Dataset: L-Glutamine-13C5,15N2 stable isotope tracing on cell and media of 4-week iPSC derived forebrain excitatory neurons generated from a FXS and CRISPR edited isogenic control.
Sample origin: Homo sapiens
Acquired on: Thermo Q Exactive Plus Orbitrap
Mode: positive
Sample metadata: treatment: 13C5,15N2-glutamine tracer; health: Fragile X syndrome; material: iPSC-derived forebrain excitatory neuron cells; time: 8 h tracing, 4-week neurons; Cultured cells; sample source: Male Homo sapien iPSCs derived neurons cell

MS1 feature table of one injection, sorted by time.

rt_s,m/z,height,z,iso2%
228,83.062,5.8e4,-,-
228,245.149,5.6e4,-,-
228,152.118,5.0e4,-,-
230,168.058,4.9e5,-,-
230,149.082,4.1e5,-,-
230,139.087,4.0e5,-,-
230,170.069,3.7e5,-,-
230,168.075,2.1e5,-,-
230,377.145,1.8e5,-,-
230,191.081,1.6e5,-,-
230,168.138,1.4e5,-,-
230,168.052,1.4e5,-,-
230,168.042,8.7e4,-,-
230,89.108,8.7e4,-,-
230,158.165,8.4e4,-,-
230,148.039,7.8e4,-,-
230,214.108,6.8e4,-,-
230,286.310,6.3e4,-,-
230,170.129,6.0e4,-,-
230,397.080,5.7e4,-,-
231,94.066,6.4e5,-,-
231,188.092,3.9e5,-,-
231,169.063,2.7e5,-,-
231,177.114,1.7e5,-,-
231,168.077,1.4e5,-,-
231,155.093,1.2e5,-,-
231,168.049,9.1e4,-,-
231,167.996,8.4e4,-,-
231,209.092,8.3e4,-,-
231,195.077,6.0e4,-,-
231,152.093,5.3e4,-,-
232,124.087,9.3e5,-,-
232,85.077,5.3e5,-,-
232,150.060,3.7e5,-,-
232,87.092,3.5e5,-,-
232,168.071,3.4e5,-,-
232,162.055,3.4e5,-,-
232,267.064,2.5e5,-,-
232,150.063,2.0e5,-,-
232,112.095,1.7e5,-,-
232,153.077,1.7e5,-,-
232,289.046,1.3e5,-,-
232,141.077,1.3e5,-,-
232,113.082,9.2e4,-,-
232,106.065,8.5e4,-,-
232,111.075,8.1e4,-,-
232,139.061,7.2e4,-,-
232,141.085,6.5e4,-,-
232,399.127,6.1e4,-,-
232,158.093,5.2e4,-,-
232,190.098,4.4e4,-,-
234,95.061,8.1e5,-,-
234,143.154,3.6e5,-,-
234,152.062,1.5e5,-,-
234,150.067,1.4e5,-,-
234,150.077,1.0e5,-,-
234,144.077,1.0e5,-,-
234,101.060,7.6e4,-,-
234,153.113,5.4e4,-,-
234,285.181,5.2e4,-,-
235,139.123,7.9e5,-,-
235,217.118,1.1e5,-,-
235,209.103,9.1e4,-,-
235,154.050,6.8e4,-,-
235,284.961,6.2e4,-,-
235,189.123,6.1e4,-,-
235,206.067,5.5e4,-,-
235,309.111,5.3e4,-,-
235,168.102,5.2e4,-,-
237,232.154,6.1e5,1,10
237,101.035,1.2e5,-,-
237,117.066,1.1e5,-,-
237,195.113,6.7e4,-,-
237,159.100,6.4e4,-,-
237,266.080,6.2e4,-,-
237,200.237,5.8e4,-,-
237,156.113,5.2e4,-,-
237,261.121,5.0e4,-,-
237,211.181,5.0e4,-,-
237,234.918,4.6e4,-,-
238,150.113,5.4e5,-,-
238,165.066,1.9e5,-,-
238,127.050,1.8e5,-,-
238,156.150,8.2e4,-,-
238,154.061,7.2e4,-,-
238,198.128,7.1e4,-,-
238,147.055,5.2e4,-,-
238,176.082,4.8e4,-,-
240,350.113,6.5e4,-,-
240,198.149,5.4e4,-,-
241,181.108,4.0e5,-,-
241,405.199,7.7e4,-,-
241,286.958,6.4e4,-,-
241,127.062,6.2e4,-,-
241,74.072,5.1e4,-,-
241,326.280,4.9e4,-,-
242,331.129,6.0e5,1,-
242,337.102,2.3e5,-,-
242,434.098,1.2e5,-,-
242,357.088,1.0e5,-,-
